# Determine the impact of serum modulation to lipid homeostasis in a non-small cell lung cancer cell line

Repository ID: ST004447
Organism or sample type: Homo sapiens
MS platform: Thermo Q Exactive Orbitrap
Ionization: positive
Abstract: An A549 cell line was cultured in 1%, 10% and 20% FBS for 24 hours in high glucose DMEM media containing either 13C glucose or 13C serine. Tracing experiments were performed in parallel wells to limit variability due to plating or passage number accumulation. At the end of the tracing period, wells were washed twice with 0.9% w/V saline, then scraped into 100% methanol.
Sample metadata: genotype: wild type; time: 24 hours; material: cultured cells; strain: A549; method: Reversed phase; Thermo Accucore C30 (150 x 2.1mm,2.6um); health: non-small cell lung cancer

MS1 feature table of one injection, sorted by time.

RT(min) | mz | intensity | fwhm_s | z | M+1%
17.51 | 833.239 | 1.3e5 | 10 | - | -
17.52 | 507.525 | 2.8e5 | 6 | - | -
17.52 | 494.475 | 2.4e5 | 34 | - | -
17.52 | 825.599 | 1.7e5 | 9 | - | -
17.52 | 760.198 | 1.4e5 | 6 | - | -
17.53 | 271.311 | 3.3e5 | 6 | - | -
17.53 | 793.582 | 2.8e5 | 6 | 1 | 58
17.53 | 795.591 | 2.0e5 | 4 | - | -
17.53 | 786.640 | 1.7e5 | 4 | - | -
17.53 | 703.212 | 1.6e5 | 7 | - | -
17.53 | 698.357 | 1.4e5 | 7 | - | -
17.54 | 542.540 | 5.5e5 | 6 | - | -
17.54 | 760.552 | 5.2e5 | 5 | - | -
17.54 | 524.529 | 3.9e5 | 6 | - | -
17.54 | 785.557 | 3.3e5 | 3 | - | -
17.54 | 702.541 | 3.2e5 | 10 | - | -
17.54 | 794.258 | 2.3e5 | 6 | - | -
17.54 | 672.487 | 2.2e5 | 36 | - | -
17.54 | 766.528 | 1.8e5 | 6 | - | -
17.54 | 825.531 | 1.7e5 | 3 | - | -
17.54 | 824.596 | 1.4e5 | 15 | - | -
17.55 | 775.603 | 8.3e5 | 5 | 1 | 67
17.55 | 780.619 | 7.2e5 | 7 | - | -
17.55 | 774.600 | 5.9e5 | 5 | - | -
17.55 | 811.286 | 5.0e5 | 7 | 1 | 43
17.55 | 774.520 | 2.5e5 | 8 | - | -
17.55 | 781.543 | 2.3e5 | 8 | - | -
17.55 | 788.568 | 1.8e5 | 7 | - | -
17.56 | 763.563 | 1.0e6 | 7 | - | -
17.56 | 617.465 | 2.5e5 | 35 | - | -
17.56 | 1123.860 | 2.1e5 | 4 | - | -
17.56 | 758.090 | 1.9e5 | 6 | - | -
17.56 | 1128.374 | 1.8e5 | 5 | - | -
17.57 | 785.636 | 5.7e5 | 7 | - | -
17.57 | 751.068 | 2.7e5 | 9 | - | -
17.57 | 787.563 | 2.2e5 | 5 | - | -
17.57 | 820.582 | 1.8e5 | 25 | - | -
17.57 | 417.728 | 1.7e5 | 7 | - | -
17.57 | 1130.381 | 1.6e5 | 3 | - | -
17.58 | 764.519 | 9.1e5 | 7 | 1 | 51
17.58 | 522.595 | 5.1e5 | 9 | 1 | 49
17.58 | 753.073 | 2.4e5 | 5 | - | -
17.58 | 758.283 | 2.2e5 | 7 | - | -
17.58 | 572.326 | 2.2e5 | 10 | - | -
17.58 | 587.272 | 2.1e5 | 20 | - | -
17.58 | 774.552 | 2.1e5 | 5 | - | -
17.58 | 727.563 | 1.9e5 | 5 | - | -
17.58 | 839.580 | 1.3e5 | 5 | - | -
17.58 | 767.529 | 8.3e5 | 7 | 1 | 46
17.58 | 779.570 | 8.1e5 | 6 | 1 | 33
17.58 | 777.563 | 5.3e5 | 7 | - | -
17.58 | 773.517 | 4.2e5 | 10 | - | -
17.58 | 757.087 | 2.4e5 | 3 | - | -
17.58 | 759.095 | 1.7e5 | 6 | - | -
17.58 | 552.271 | 1.2e5 | 4 | - | -
17.59 | 756.538 | 4.9e5 | 16 | - | -
17.60 | 760.097 | 2.1e5 | 7 | - | -
17.60 | 1137.870 | 1.6e5 | 4 | - | -
17.60 | 666.637 | 1.6e5 | 5 | - | -
17.61 | 907.598 | 2.4e5 | 7 | - | -
17.62 | 805.552 | 5.3e5 | 7 | - | -
17.62 | 805.585 | 3.3e5 | 7 | 1 | 47
17.62 | 796.523 | 3.1e5 | 20 | - | -
17.62 | 803.579 | 2.4e5 | 7 | - | -
17.62 | 503.106 | 1.6e5 | 3 | - | -
17.62 | 815.528 | 1.4e5 | 5 | - | -
17.63 | 809.645 | 4.1e5 | 18 | - | -
17.63 | 819.599 | 3.7e5 | 5 | - | -
17.63 | 614.445 | 3.4e5 | 29 | - | -
17.63 | 700.571 | 3.3e5 | 5 | - | -
17.63 | 796.555 | 3.1e5 | 10 | - | -
17.63 | 804.584 | 2.7e5 | 6 | - | -
17.63 | 813.578 | 2.5e5 | 2 | - | -
17.63 | 703.212 | 2.2e5 | 48 | 1 | 71
17.63 | 688.577 | 2.2e5 | 5 | - | -
17.63 | 630.330 | 1.8e5 | 3 | - | -
17.63 | 720.635 | 1.7e5 | 3 | - | -
17.64 | 815.585 | 3.3e5 | 5 | 1 | 64
17.64 | 811.652 | 3.0e5 | 2 | - | -
17.64 | 999.286 | 1.9e5 | 6 | - | -
17.64 | 749.294 | 1.6e5 | 5 | - | -
17.64 | 802.576 | 1.5e5 | 5 | - | -
17.64 | 710.510 | 1.5e5 | 3 | - | -
17.65 | 804.548 | 8.7e5 | 8 | - | -
17.65 | 807.593 | 3.7e5 | 7 | - | -
17.65 | 279.158 | 1.9e5 | 5 | - | -
17.65 | 924.267 | 1.8e5 | 7 | - | -
17.66 | 807.557 | 6.1e5 | 6 | - | -
17.66 | 678.541 | 5.5e5 | 9 | 1 | 41
17.66 | 740.523 | 2.5e5 | 3 | - | -
17.66 | 701.574 | 2.4e5 | 5 | - | -
17.66 | 1078.301 | 1.6e5 | 5 | - | -
17.66 | 590.227 | 1.5e5 | 3 | - | -
17.66 | 698.357 | 1.5e5 | 5 | - | -
17.66 | 468.388 | 1.4e5 | 6 | - | -
17.67 | 796.260 | 6.9e5 | 5 | 1 | 48
17.67 | 817.592 | 4.8e5 | 5 | - | -
17.67 | 800.595 | 1.4e5 | 3 | - | -
17.67 | 250.085 | 1.4e5 | 7 | - | -
17.68 | 729.535 | 3.6e5 | 6 | - | -
17.68 | 799.533 | 3.5e5 | 9 | - | -
17.68 | 806.636 | 2.4e5 | 15 | - | -
17.68 | 834.577 | 2.1e5 | 6 | - | -
17.69 | 830.564 | 8.0e5 | 8 | 1 | 54
17.69 | 850.248 | 1.8e5 | 3 | - | -
17.69 | 556.172 | 1.7e5 | 13 | - | -
17.69 | 863.616 | 1.6e5 | 6 | - | -
17.70 | 818.616 | 1.1e6 | 9 | - | -
17.70 | 731.542 | 6.4e5 | 6 | - | -
17.70 | 581.491 | 2.9e5 | 6 | - | -
17.70 | 803.625 | 2.2e5 | 14 | - | -
17.71 | 833.573 | 6.1e5 | 9 | - | -
17.71 | 744.492 | 6.0e5 | 7 | 1 | 48
17.71 | 776.607 | 5.4e5 | 4 | - | -
17.71 | 786.639 | 1.9e5 | 5 | - | -
17.71 | 845.635 | 1.8e5 | 7 | - | -
17.71 | 594.159 | 1.6e5 | 5 | - | -
17.72 | 817.612 | 1.0e6 | 9 | - | -
17.72 | 752.520 | 2.2e5 | 3 | 1 | 64
17.72 | 697.528 | 2.0e5 | 6 | - | -
17.72 | 888.440 | 1.6e5 | 7 | - | -
17.73 | 751.536 | 1.1e6 | 8 | - | -
17.73 | 764.567 | 6.3e5 | 15 | - | -
17.73 | 693.515 | 6.3e5 | 7 | 1 | 55
17.73 | 703.548 | 5.3e5 | 6 | - | -
17.73 | 770.507 | 5.1e5 | 19 | 1 | 55
17.73 | 753.543 | 3.5e5 | 8 | - | -
17.73 | 698.531 | 2.8e5 | 9 | - | -
17.73 | 713.582 | 2.0e5 | 9 | - | -
17.73 | 712.336 | 1.6e5 | 11 | - | -
17.73 | 779.538 | 1.3e5 | 3 | - | -
17.74 | 702.543 | 5.7e5 | 9 | - | -
17.74 | 707.562 | 4.3e5 | 7 | 1 | 45
17.74 | 699.536 | 3.1e5 | 5 | - | -
17.74 | 417.728 | 2.3e5 | 3 | - | -
17.74 | 549.486 | 2.0e5 | 14 | - | -
17.74 | 822.521 | 1.6e5 | 9 | - | -
17.75 | 724.567 | 6.7e5 | 9 | 1 | 47
17.75 | 883.598 | 5.2e5 | 8 | 1 | 49
17.75 | 701.542 | 4.4e5 | 6 | - | -
17.75 | 700.539 | 4.2e5 | 7 | - | -
17.75 | 642.322 | 3.0e5 | 26 | - | -
17.75 | 696.525 | 2.3e5 | 3 | - | -
17.75 | 715.590 | 2.2e5 | 7 | - | -
17.75 | 711.576 | 2.0e5 | 6 | - | -
17.75 | 343.294 | 1.4e5 | 7 | - | -
17.75 | 719.604 | 1.2e5 | 4 | - | -
17.75 | 752.539 | 4.6e5 | 7 | - | -
17.76 | 892.295 | 2.5e5 | 7 | 1 | 78
17.76 | 324.200 | 1.8e5 | 11 | - | -
17.76 | 895.638 | 1.6e5 | 2 | - | -
17.76 | 813.658 | 1.4e5 | 4 | - | -
17.76 | 897.645 | 1.4e5 | 6 | - | -
17.76 | 844.632 | 1.4e5 | 4 | - | -
17.77 | 781.552 | 1.1e6 | 24 | - | -
17.77 | 784.562 | 4.6e5 | 2 | - | -
17.77 | 797.525 | 1.7e5 | 6 | - | -
17.79 | 730.569 | 1.0e6 | 6 | - | -
17.79 | 728.561 | 7.6e5 | 6 | - | -
17.79 | 724.548 | 5.8e5 | 5 | - | -
17.79 | 575.502 | 4.2e5 | 11 | 1 | 45
17.79 | 555.175 | 2.5e5 | 30 | - | -
17.79 | 382.279 | 1.8e5 | 95 | - | -
17.79 | 852.658 | 1.6e5 | 7 | - | -
17.79 | 415.035 | 1.3e5 | 11 | - | -
17.79 | 250.085 | 1.3e5 | 5 | - | -
17.80 | 731.572 | 8.5e5 | 7 | - | -
17.80 | 729.565 | 8.4e5 | 6 | - | -
17.80 | 710.510 | 8.0e5 | 6 | 1 | 46
17.80 | 752.561 | 6.9e5 | 6 | - | -
17.80 | 726.555 | 6.7e5 | 7 | 1 | 55
17.80 | 599.503 | 5.0e5 | 6 | 1 | 36
17.80 | 750.555 | 4.7e5 | 6 | - | -
17.80 | 762.504 | 4.0e5 | 6 | - | -
17.80 | 737.696 | 1.9e5 | 4 | - | -
17.80 | 830.656 | 1.3e5 | 2 | - | -
17.81 | 754.569 | 9.4e5 | 6 | - | -
17.81 | 751.558 | 8.7e5 | 5 | - | -
17.81 | 355.069 | 6.9e5 | 27 | - | -
17.81 | 577.125 | 5.5e5 | 10 | 1 | 41
17.81 | 749.552 | 5.2e5 | 4 | - | -
17.81 | 722.541 | 4.8e5 | 6 | 1 | 57
17.81 | 641.580 | 1.6e5 | 5 | - | -
17.81 | 704.210 | 1.5e5 | 4 | - | -
17.82 | 753.565 | 1.1e6 | 6 | - | -
17.82 | 714.542 | 7.7e5 | 9 | 1 | 49
17.82 | 918.635 | 7.2e5 | 5 | - | -
17.82 | 916.628 | 5.5e5 | 6 | - | -
17.82 | 630.543 | 4.7e5 | 5 | 1 | 49
17.82 | 415.126 | 3.0e5 | 18 | - | -
17.82 | 890.572 | 2.8e5 | 6 | - | -
17.82 | 913.619 | 2.7e5 | 7 | - | -
17.82 | 578.511 | 2.4e5 | 5 | - | -
17.82 | 696.474 | 2.3e5 | 6 | - | -
17.82 | 642.585 | 2.2e5 | 5 | - | -
17.82 | 790.637 | 1.6e5 | 4 | - | -
17.82 | 739.508 | 1.5e5 | 3 | - | -
17.83 | 919.639 | 8.4e5 | 7 | 1 | 85
17.83 | 917.632 | 6.2e5 | 5 | - | -
17.83 | 627.533 | 6.1e5 | 6 | 1 | 39
17.83 | 923.652 | 5.4e5 | 7 | 1 | 39
17.83 | 786.623 | 5.1e5 | 6 | - | -
17.83 | 299.061 | 4.2e5 | 36 | - | -
17.83 | 909.545 | 3.0e5 | 6 | - | -
17.83 | 594.575 | 2.7e5 | 6 | - | -
17.83 | 644.590 | 2.0e5 | 4 | - | -
17.84 | 915.625 | 4.6e5 | 5 | - | -
17.84 | 805.321 | 3.8e5 | 7 | - | -
17.84 | 887.562 | 3.3e5 | 6 | - | -
17.84 | 912.554 | 1.9e5 | 5 | - | -
17.84 | 646.597 | 1.5e5 | 2 | - | -
17.84 | 640.576 | 1.4e5 | 5 | - | -
17.85 | 806.657 | 5.5e5 | 18 | - | -
17.85 | 782.610 | 4.0e5 | 6 | 1 | 50
17.85 | 914.622 | 3.0e5 | 6 | - | -
17.85 | 796.658 | 2.1e5 | 5 | - | -
17.85 | 572.326 | 1.8e5 | 16 | - | -
17.86 | 791.527 | 5.2e5 | 5 | - | -
17.86 | 807.570 | 4.6e5 | 15 | - | -
17.86 | 772.578 | 4.3e5 | 3 | - | -
17.86 | 910.608 | 4.2e5 | 6 | 1 | 56
17.86 | 592.568 | 3.1e5 | 7 | - | -
17.86 | 788.294 | 2.5e5 | 5 | - | -
17.86 | 580.528 | 2.3e5 | 7 | - | -
17.86 | 590.562 | 2.2e5 | 5 | - | -
17.86 | 356.068 | 1.9e5 | 14 | - | -
17.86 | 694.519 | 1.7e5 | 5 | - | -
17.87 | 625.517 | 7.7e5 | 6 | 1 | 56
17.87 | 740.559 | 4.6e5 | 14 | - | -
17.87 | 774.565 | 3.7e5 | 10 | - | -
17.87 | 628.527 | 2.6e5 | 5 | - | -
17.87 | 727.537 | 2.3e5 | 5 | - | -
17.88 | 788.518 | 1.1e6 | 7 | 1 | 49
17.88 | 780.585 | 9.9e5 | 11 | - | -
17.88 | 781.588 | 9.0e5 | 10 | 1 | 64
17.88 | 779.581 | 8.3e5 | 10 | - | -
17.88 | 778.577 | 7.6e5 | 11 | - | -
17.88 | 811.673 | 6.9e5 | 11 | 1 | 53
17.88 | 777.575 | 6.1e5 | 11 | - | -
17.88 | 776.570 | 5.4e5 | 7 | - | -
17.88 | 808.663 | 3.4e5 | 13 | - | -
17.88 | 819.700 | 2.7e5 | 17 | - | -
17.88 | 805.573 | 2.5e5 | 10 | - | -
17.88 | 240.108 | 1.9e5 | 31 | - | -
17.88 | 780.604 | 1.7e5 | 5 | - | -
17.88 | 794.650 | 1.3e5 | 5 | - | -
17.89 | 815.687 | 6.3e5 | 12 | 1 | 45
17.89 | 909.237 | 3.9e5 | 11 | 1 | 91
17.89 | 638.606 | 2.6e5 | 10 | 1 | 58
17.89 | 792.531 | 1.7e5 | 6 | - | -
17.89 | 550.217 | 1.7e5 | 6 | - | -
17.91 | 807.660 | 5.7e5 | 14 | - | -
17.91 | 809.667 | 5.0e5 | 13 | 1 | 70
17.91 | 814.683 | 4.2e5 | 11 | - | -
17.91 | 803.616 | 2.6e5 | 3 | - | -
17.91 | 812.556 | 2.4e5 | 4 | - | -
17.92 | 704.557 | 6.9e5 | 23 | - | -
17.92 | 908.236 | 5.4e5 | 15 | - | -
17.92 | 809.574 | 5.4e5 | 5 | - | -
17.92 | 820.583 | 3.1e5 | 8 | - | -
17.92 | 814.560 | 2.8e5 | 6 | - | -
17.92 | 509.503 | 2.5e5 | 14 | - | -
17.92 | 724.549 | 1.7e5 | 5 | - | -
17.93 | 620.564 | 6.1e5 | 7 | 1 | 45
17.93 | 823.595 | 2.6e5 | 7 | - | -
17.93 | 267.171 | 1.3e5 | 5 | - | -
17.94 | 738.503 | 3.3e5 | 9 | - | -
17.94 | 707.566 | 2.0e5 | 9 | - | -
17.94 | 810.578 | 2.8e5 | 2 | - | -
17.94 | 856.581 | 2.7e5 | 6 | 1 | 45
17.94 | 820.604 | 1.4e5 | 3 | - | -
17.95 | 783.558 | 9.0e5 | 15 | - | -
17.95 | 741.621 | 3.3e5 | 10 | 1 | 57
17.96 | 799.595 | 8.1e5 | 12 | - | -
17.96 | 788.543 | 6.2e5 | 7 | 1 | 39
17.96 | 791.552 | 3.9e5 | 7 | - | -
17.96 | 577.518 | 2.1e5 | 10 | - | -
17.96 | 322.077 | 1.9e5 | 24 | - | -
17.97 | 845.636 | 1.0e6 | 11 | - | -
17.97 | 762.527 | 9.5e5 | 10 | 1 | 47
17.97 | 796.583 | 5.6e5 | 10 | 1 | 40
17.97 | 765.537 | 4.2e5 | 10 | - | -
17.97 | 727.558 | 2.8e5 | 3 | - | -
17.97 | 801.600 | 2.7e5 | 11 | - | -
17.97 | 360.323 | 2.1e5 | 19 | - | -
17.98 | 846.639 | 9.2e5 | 11 | - | -
17.98 | 726.573 | 9.1e5 | 7 | - | -
17.98 | 843.629 | 6.9e5 | 13 | 1 | 78
17.98 | 812.542 | 6.9e5 | 5 | 1 | 54
17.98 | 371.101 | 6.7e5 | 439 | - | -
17.98 | 325.125 | 6.6e5 | 9 | - | -
17.98 | 341.108 | 5.5e5 | 43 | - | -
17.98 | 736.528 | 4.4e5 | 9 | 1 | 51
17.98 | 297.082 | 4.0e5 | 37 | - | -
17.98 | 521.503 | 3.2e5 | 30 | - | -
17.98 | 815.552 | 2.7e5 | 5 | - | -
17.98 | 856.672 | 2.2e5 | 6 | - | -
17.98 | 587.273 | 1.6e5 | 14 | - | -
17.99 | 692.548 | 8.1e5 | 7 | - | -
17.99 | 223.063 | 4.5e5 | 35 | - | -
17.99 | 225.042 | 2.7e5 | 48 | - | -
17.99 | 745.636 | 2.7e5 | 5 | - | -
17.99 | 279.158 | 2.3e5 | 22 | - | -
17.99 | 601.518 | 2.2e5 | 4 | - | -
17.99 | 463.129 | 2.1e5 | 18 | - | -
17.99 | 266.159 | 2.1e5 | 43 | - | -
17.99 | 747.643 | 1.7e5 | 2 | - | -
18.00 | 701.579 | 1.1e6 | 9 | - | -
18.00 | 1341.588 | 7.8e5 | 4 | 1 | 56
18.00 | 705.365 | 3.3e5 | 3 | - | -
18.00 | 698.263 | 1.9e5 | 3 | - | -
18.00 | 881.685 | 1.9e5 | 7 | - | -
18.01 | 682.289 | 8.3e5 | 5 | 1 | 30
18.02 | 704.590 | 6.8e5 | 9 | - | -
18.02 | 720.365 | 6.3e5 | 5 | - | -
18.03 | 848.270 | 3.1e5 | 5 | - | -
18.03 | 480.156 | 2.9e5 | 42 | - | -
18.03 | 608.510 | 2.5e5 | 4 | - | -
18.03 | 772.653 | 1.7e5 | 4 | - | -
18.04 | 699.572 | 8.3e5 | 9 | - | -
18.04 | 261.087 | 6.8e5 | 9 | - | -
18.04 | 694.555 | 6.7e5 | 9 | 1 | 50
18.04 | 693.551 | 5.8e5 | 7 | - | -
18.04 | 379.237 | 4.7e5 | 12 | - | -
18.04 | 712.525 | 3.1e5 | 17 | - | -
18.04 | 875.665 | 3.0e5 | 10 | 1 | 71
18.04 | 271.168 | 2.7e5 | 26 | - | -
18.04 | 658.525 | 2.1e5 | 5 | - | -
18.04 | 859.329 | 1.8e5 | 4 | - | -
18.05 | 696.562 | 1.1e6 | 9 | 1 | 58
18.05 | 773.518 | 9.8e5 | 7 | 1 | 39
18.05 | 811.652 | 7.5e5 | 10 | - | -
18.05 | 790.742 | 6.1e5 | 5 | 1 | 60
18.05 | 769.643 | 3.9e5 | 8 | 1 | 53
18.05 | 636.495 | 3.8e5 | 9 | - | -
18.05 | 877.672 | 3.3e5 | 11 | 1 | 60
18.05 | 404.388 | 3.2e5 | 5 | - | -
18.05 | 419.314 | 1.6e5 | 3 | - | -
18.06 | 607.507 | 4.4e5 | 8 | - | -
18.06 | 659.534 | 2.6e5 | 4 | - | -
18.06 | 509.474 | 2.6e5 | 16 | - | -
18.06 | 594.160 | 2.5e5 | 18 | - | -
18.06 | 779.539 | 2.5e5 | 6 | - | -
18.06 | 232.075 | 2.2e5 | 16 | - | -
18.06 | 610.518 | 1.7e5 | 5 | - | -
18.07 | 755.552 | 6.2e5 | 7 | 1 | 73
18.07 | 785.558 | 3.7e5 | 6 | 1 | 53
18.07 | 773.656 | 3.0e5 | 10 | - | -
18.07 | 481.443 | 2.5e5 | 10 | - | -
18.07 | 368.388 | 2.3e5 | 6 | - | -
18.07 | 873.659 | 2.2e5 | 6 | 1 | 87
18.07 | 537.507 | 1.7e5 | 5 | - | -
18.08 | 803.626 | 1.0e6 | 8 | 1 | 55
18.08 | 801.620 | 4.0e5 | 7 | 1 | 77
18.09 | 782.617 | 9.3e5 | 10 | - | -
18.09 | 698.511 | 5.5e5 | 14 | 1 | 44
18.09 | 799.535 | 3.2e5 | 6 | - | -
18.09 | 389.111 | 2.7e5 | 42 | - | -
18.09 | 812.656 | 2.4e5 | 3 | - | -
18.09 | 782.548 | 1.9e5 | 6 | - | -
18.09 | 250.085 | 1.8e5 | 16 | - | -
18.09 | 587.273 | 1.5e5 | 5 | - | -
18.09 | 672.488 | 1.4e5 | 5 | - | -
18.10 | 783.621 | 1.1e6 | 16 | - | -
18.10 | 796.524 | 5.8e5 | 6 | 1 | 46
18.10 | 792.489 | 2.6e5 | 7 | - | -
18.11 | 722.578 | 5.7e5 | 8 | 1 | 65
18.11 | 835.661 | 1.4e5 | 4 | - | -
18.12 | 724.584 | 9.3e5 | 12 | 1 | 70
18.12 | 779.607 | 8.8e5 | 11 | 1 | 61
18.12 | 797.573 | 7.0e5 | 11 | 1 | 50
18.12 | 738.540 | 6.3e5 | 14 | 1 | 54
18.12 | 1339.777 | 6.1e5 | 6 | 1 | 70
18.12 | 781.623 | 4.7e5 | 7 | - | -
18.12 | 733.615 | 4.6e5 | 6 | - | -
18.12 | 745.583 | 4.6e5 | 6 | - | -
18.12 | 1151.320 | 4.2e5 | 6 | - | -
18.12 | 826.613 | 3.0e5 | 15 | - | -
18.12 | 617.466 | 2.5e5 | 5 | - | -
18.12 | 832.581 | 2.4e5 | 19 | - | -
18.12 | 741.643 | 2.3e5 | 3 | - | -
18.13 | 495.265 | 8.4e5 | 7 | - | -
18.13 | 794.565 | 7.4e5 | 11 | - | -
18.13 | 670.186 | 3.3e5 | 10 | - | -
18.13 | 789.560 | 3.2e5 | 6 | - | -
18.13 | 596.565 | 2.0e5 | 3 | - | -
18.14 | 873.621 | 5.2e5 | 6 | 1 | 49
18.14 | 667.464 | 2.6e5 | 5 | - | -
18.14 | 383.140 | 2.2e5 | 5 | - | -
18.14 | 911.281 | 3.3e5 | 10 | - | -
18.14 | 1347.879 | 3.2e5 | 4 | 1 | 83
18.14 | 791.552 | 2.7e5 | 9 | - | -
18.14 | 667.448 | 2.0e5 | 3 | - | -
18.15 | 982.615 | 7.5e5 | 7 | 1 | 64
18.15 | 736.542 | 4.9e5 | 9 | 1 | 51
18.15 | 822.599 | 4.9e5 | 13 | - | -
18.15 | 1370.955 | 4.0e5 | 5 | 1 | 123
18.15 | 726.462 | 3.2e5 | 6 | - | -
18.15 | 574.254 | 2.9e5 | 14 | - | -
18.15 | 731.491 | 2.8e5 | 6 | - | -
